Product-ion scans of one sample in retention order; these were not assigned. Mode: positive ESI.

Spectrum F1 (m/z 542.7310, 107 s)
122.9247(67)
206.8859(100)
290.8473(23)

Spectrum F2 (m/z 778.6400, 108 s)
122.9247(47)
190.9122(8)
206.8860(94)
274.8732(36)
290.8472(100)
358.8344(8)
442.7949(7)

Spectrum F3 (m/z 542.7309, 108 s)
122.9247(67)
206.8859(100)
290.8472(26)

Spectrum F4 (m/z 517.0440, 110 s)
177.0246(7)
192.9987(100)
208.9727(48)
347.0339(28)
363.0084(9)
385.0904(10)

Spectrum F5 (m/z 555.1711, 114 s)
223.9438(5)
231.0645(9)
260.3150(6)
311.7507(6)
339.0349(7)
339.0685(8)
365.1057(9)
373.0580(10)
375.1078(48)
393.1172(100)
434.6574(7)
555.1730(94)

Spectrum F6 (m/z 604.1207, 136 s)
114.0552(54)
168.9581(11)
202.9879(12)
215.9718(5)
220.9978(4)
226.9876(58)
232.9767(5)
239.9952(15)
244.9981(14)
253.0031(14)
275.9918(10)
276.1068(4)
280.9981(100)
311.0087(37)
329.0192(35)
330.0271(4)
347.0302(11)
378.0247(34)

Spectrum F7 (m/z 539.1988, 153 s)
231.0613(7)
279.0862(100)
280.0935(53)

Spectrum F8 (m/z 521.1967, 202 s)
131.0492(75)
161.0597(14)
163.0753(37)
177.0546(100)

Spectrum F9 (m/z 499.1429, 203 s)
71.9234(1)
152.0696(1)
162.8818(1)
163.0389(12)
182.0473(1)
283.1078(2)
301.1184(4)
319.1291(9)
339.1006(1)
347.0949(18)
499.1418(100)

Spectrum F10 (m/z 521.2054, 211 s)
103.0546(5)
131.0492(100)
137.0599(4)
161.0596(23)
163.0753(51)
177.0546(64)

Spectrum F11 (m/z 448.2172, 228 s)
110.0604(17)
147.0441(100)
165.0547(8)
177.0548(35)
223.1324(6)
291.0864(6)
309.0968(8)

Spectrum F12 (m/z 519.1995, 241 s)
166.0863(13)
204.0656(100)
357.1442(12)

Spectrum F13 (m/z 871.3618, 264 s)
166.0863(8)
204.0655(31)
303.1334(5)
325.1181(6)
357.1440(16)
367.1275(5)
399.1550(4)
474.1623(6)
488.1818(5)
506.1913(6)
520.2082(8)
552.2340(22)
627.2460(15)
659.2683(8)
682.2596(14)
714.2861(100)

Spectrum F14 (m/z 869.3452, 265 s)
166.0863(5)
351.0969(7)
371.1234(5)
383.1236(16)
472.1497(13)
486.1639(8)
492.1751(14)
504.1764(11)
518.1918(24)
519.2016(5)
536.2029(37)
550.2171(10)
551.2237(4)
625.2282(11)
639.2465(10)
657.2552(63)
662.2318(4)
675.2647(10)
680.2446(64)
681.2538(9)
686.2909(13)
698.2541(7)
712.2715(15)
713.2786(65)
730.2815(100)
819.3026(5)
837.3180(25)
869.3405(11)

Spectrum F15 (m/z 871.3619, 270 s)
166.0862(10)
204.0654(13)
325.1183(7)
353.1129(9)
355.1282(8)
357.1440(7)
367.1287(24)
460.1852(4)
474.1651(8)
488.1815(25)
506.1921(14)
520.2082(17)
627.2446(15)
650.2336(9)
682.2603(100)
714.2867(12)

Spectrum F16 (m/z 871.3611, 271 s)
166.0861(10)
204.0655(16)
325.1190(7)
341.1127(4)
353.1136(9)
355.1287(11)
357.1445(9)
367.1291(23)
474.1628(7)
488.1815(24)
506.1928(13)
520.2076(20)
627.2442(14)
650.2328(10)
682.2604(100)
714.2850(13)

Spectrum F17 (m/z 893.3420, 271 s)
70.0659(5)
660.2527(8)
672.2107(9)
678.2645(21)
704.2418(100)
736.2680(67)
745.6559(4)
745.7701(6)
893.3415(13)

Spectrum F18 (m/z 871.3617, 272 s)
166.0862(13)
204.0658(13)
325.1182(7)
339.0976(23)
341.1128(5)
353.1126(10)
355.1286(6)
357.1448(8)
367.1295(20)
371.1252(9)
474.1635(6)
487.1689(5)
488.1812(23)
495.1659(6)
506.1931(12)
520.2074(21)
536.2044(5)
627.2429(14)
650.2324(9)
659.2662(4)
682.2604(100)
714.2874(10)

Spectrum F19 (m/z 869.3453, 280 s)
166.0862(6)
204.0655(17)
333.1443(100)
351.1555(13)
357.1457(6)
383.1233(6)
472.1505(5)
518.1921(5)
536.2017(8)
657.2576(10)
680.2454(9)
713.2795(7)
730.2830(9)

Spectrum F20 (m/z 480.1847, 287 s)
85.0288(1)
91.0394(1)
227.1277(7)
283.1539(19)
317.0652(5)
318.0690(11)
318.1259(1)
480.1839(100)

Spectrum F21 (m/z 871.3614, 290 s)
166.0862(7)
204.0663(5)
325.1180(5)
341.1124(6)
353.1131(10)
355.1290(9)
367.1288(21)
474.1660(6)
488.1818(23)
506.1931(14)
520.2081(22)
552.2351(8)
627.2485(9)
650.2340(11)
682.2605(100)
714.2869(29)

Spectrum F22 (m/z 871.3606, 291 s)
166.0859(9)
341.1112(5)
353.1116(9)
355.1304(7)
367.1293(21)
488.1801(22)
506.1919(9)
520.2066(22)
627.2469(7)
650.2344(8)
682.2608(100)
714.2878(22)

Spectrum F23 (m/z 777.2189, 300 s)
317.0826(6)
331.1014(9)
337.0679(25)
463.1424(100)
777.2213(68)

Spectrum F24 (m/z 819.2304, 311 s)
317.0852(5)
337.0688(11)
373.1101(20)
505.1525(100)
819.2314(62)

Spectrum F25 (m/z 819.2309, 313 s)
133.0609(6)
191.1042(5)
267.1577(7)
337.0676(10)
373.1107(17)
386.7555(4)
409.2562(6)
410.2650(6)
441.8680(5)
459.0880(5)
498.8489(5)
505.1528(100)
819.2298(74)

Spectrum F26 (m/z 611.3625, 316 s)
149.1324(5)
291.2682(6)
309.2785(14)
315.0860(89)
316.0895(78)
317.0918(100)
327.2891(4)
479.1444(8)

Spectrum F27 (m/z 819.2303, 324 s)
337.0678(14)
373.1101(17)
505.1528(100)
819.2311(53)

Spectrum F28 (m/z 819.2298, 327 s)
337.0682(18)
373.1105(13)
505.1526(100)
819.2316(58)

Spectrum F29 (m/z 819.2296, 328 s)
337.0683(18)
373.1107(13)
505.1526(100)
819.2307(64)

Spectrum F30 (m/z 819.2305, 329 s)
337.0673(17)
373.1092(14)
505.1527(100)
819.2309(65)

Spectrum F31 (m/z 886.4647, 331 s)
81.0340(4)
193.1223(17)
211.1328(16)
267.1590(100)
285.1697(16)
349.2162(4)
367.2264(11)
385.2374(14)
433.2586(15)
441.2636(8)
459.2741(71)
477.2846(43)

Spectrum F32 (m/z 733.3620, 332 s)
56.0731(1)
74.9768(2)
86.8678(1)
108.9073(2)
179.8729(2)
315.0862(3)
368.2884(2)
473.2010(19)
501.2323(11)
650.7191(2)
733.3610(100)

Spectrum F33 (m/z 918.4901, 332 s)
193.1221(5)
267.1589(48)
349.2163(5)
367.2263(16)
385.2373(21)
403.2473(7)
441.2625(8)
459.2740(100)
477.2847(82)
491.3004(13)
501.2870(6)
509.3112(6)
567.2968(5)

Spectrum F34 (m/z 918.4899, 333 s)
193.1225(5)
267.1591(45)
367.2264(17)
385.2370(21)
403.2473(7)
441.2630(8)
459.2738(100)
477.2849(83)
491.2986(11)
501.2826(4)
509.3114(5)
567.2998(6)

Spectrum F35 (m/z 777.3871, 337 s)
65.9354(3)
187.1327(6)
195.0096(3)
246.0538(3)
374.3019(3)
485.1962(7)
501.2299(22)
517.2244(9)
619.3456(4)
728.7027(4)
745.3591(13)
745.6866(6)
777.3866(100)

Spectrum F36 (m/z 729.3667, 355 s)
85.0288(2)
116.8602(2)
144.9855(2)
168.1512(2)
173.9433(2)
201.1824(2)
283.1515(3)
315.0875(4)
411.7180(2)
434.6978(2)
469.2040(16)
501.2330(17)
529.7155(2)
536.9828(2)
537.7159(2)
671.0480(3)
688.1972(3)
729.3660(100)

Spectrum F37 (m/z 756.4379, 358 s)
189.1118(4)
193.1228(6)
267.1592(40)
315.0859(18)
316.0899(19)
349.2162(5)
367.2271(19)
385.2377(27)
403.2483(9)
441.2670(8)
459.2740(100)
477.2850(77)
491.3021(11)

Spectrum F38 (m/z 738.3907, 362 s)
81.0341(5)
133.1018(4)
138.1781(5)
193.1227(12)
211.1332(5)
219.1388(5)
225.1120(13)
227.1288(6)
267.1589(100)
281.1374(5)
299.1486(79)
445.2591(7)
463.2684(5)
473.2522(19)
491.2645(89)
509.2710(9)
542.2539(5)

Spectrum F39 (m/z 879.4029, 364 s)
166.0867(36)
204.0658(28)
221.1980(5)
269.1286(10)
273.1241(8)
287.1390(13)
325.1198(28)
327.1295(5)
339.1333(7)
341.1133(12)
353.1151(11)
357.1461(25)
409.1743(9)
446.1702(11)
458.1709(51)
487.1700(11)
488.1812(11)
490.1978(11)
506.1919(28)
569.2449(10)
593.2371(7)
611.2495(100)
643.2751(10)
650.2229(7)
724.3055(73)
754.6992(6)
768.1797(6)
773.3015(19)

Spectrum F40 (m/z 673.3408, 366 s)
58.0495(2)
82.0252(3)
192.2123(3)
195.0964(2)
196.0925(2)
307.0060(3)
339.2602(3)
394.3438(3)
413.1781(13)
501.2289(13)
537.1636(3)
537.2589(4)
542.8261(3)
556.1079(3)
673.3401(100)

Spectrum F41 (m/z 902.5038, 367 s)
267.1590(5)
339.2011(5)
339.2335(4)
369.2400(4)
435.2746(19)
443.2793(11)
461.2893(100)
578.3307(5)
745.6834(7)

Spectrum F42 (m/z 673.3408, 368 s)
62.0672(1)
81.0339(2)
96.9901(2)
122.9044(1)
283.1511(3)
290.9386(2)
327.9388(2)
413.1775(18)
432.4530(2)
501.2286(14)
632.9503(2)
673.3403(100)

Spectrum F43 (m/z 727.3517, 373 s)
87.0451(3)
184.0726(7)
199.1329(18)
339.2559(5)
467.1881(18)
501.2306(10)
671.0074(5)
727.3505(100)

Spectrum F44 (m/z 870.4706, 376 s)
149.1325(6)
193.1223(5)
267.1593(40)
269.1747(71)
435.2731(6)
461.2898(100)

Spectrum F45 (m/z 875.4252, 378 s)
65.0615(6)
84.9246(5)
89.0600(5)
116.9713(5)
192.1490(6)
227.1704(6)
229.2078(6)
534.3086(21)
615.2546(10)
663.2852(14)
746.9785(9)
875.4260(100)

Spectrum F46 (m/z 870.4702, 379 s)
91.9751(4)
149.1317(5)
193.1231(5)
204.8297(5)
267.1596(42)
269.1750(28)
339.2624(8)
435.2730(6)
461.2898(100)
745.5807(8)
759.7598(5)

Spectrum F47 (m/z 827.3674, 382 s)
76.9959(6)
120.0812(5)
155.9105(6)
191.0315(20)
251.0522(11)
259.9421(6)
315.0869(22)
339.2710(8)
339.3058(15)
339.3559(6)
339.4145(8)
394.4828(6)
413.1786(11)
437.1769(20)
455.1894(21)
546.4661(7)
745.6287(8)
745.7403(11)
801.9111(7)
827.3663(100)

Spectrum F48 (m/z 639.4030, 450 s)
109.0262(1)
171.0140(2)
227.1277(1)
315.0867(2)
331.0800(2)
441.2563(1)
457.2705(2)
467.3714(2)
471.2856(2)
475.2838(2)
489.2965(3)
498.3867(1)
515.3178(2)
529.3270(1)
533.3229(3)
545.3429(1)
547.3386(8)
563.3497(14)
581.3602(26)
603.3792(2)
621.3921(13)
639.4020(100)

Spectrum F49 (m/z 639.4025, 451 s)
109.0262(1)
171.0137(3)
193.1229(1)
211.1323(1)
227.1285(1)
267.1609(1)
315.0858(2)
331.0815(2)
441.2650(1)
457.2721(2)
459.2720(1)
467.3749(1)
471.2883(2)
475.2842(2)
489.2993(4)
515.3191(2)
533.3245(4)
545.3402(2)
547.3394(5)
563.3506(13)
581.3597(25)
603.3824(2)
621.3931(10)
639.4023(100)

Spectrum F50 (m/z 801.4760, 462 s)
85.0289(2)
91.0393(2)
121.1020(2)
184.0734(41)
185.0770(6)
333.2030(11)
491.2615(36)
523.2508(3)
551.2835(10)
679.1344(2)
801.4747(100)

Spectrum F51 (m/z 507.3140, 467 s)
177.0883(62)
207.0989(100)
223.1302(7)
253.1407(49)
283.1512(46)
301.1619(5)
329.1931(16)

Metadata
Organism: Kerria japonica
MS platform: Orbitrap Fusion
Preparation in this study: Methanolic extracts of plant tissue analysed on an Orbitrap Fusion mass spectrometer.
This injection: extract: methanol; method: Orbitrap Fusion; material: leaf
Data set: Moroidin producing plant extracts
Tags: moroidin
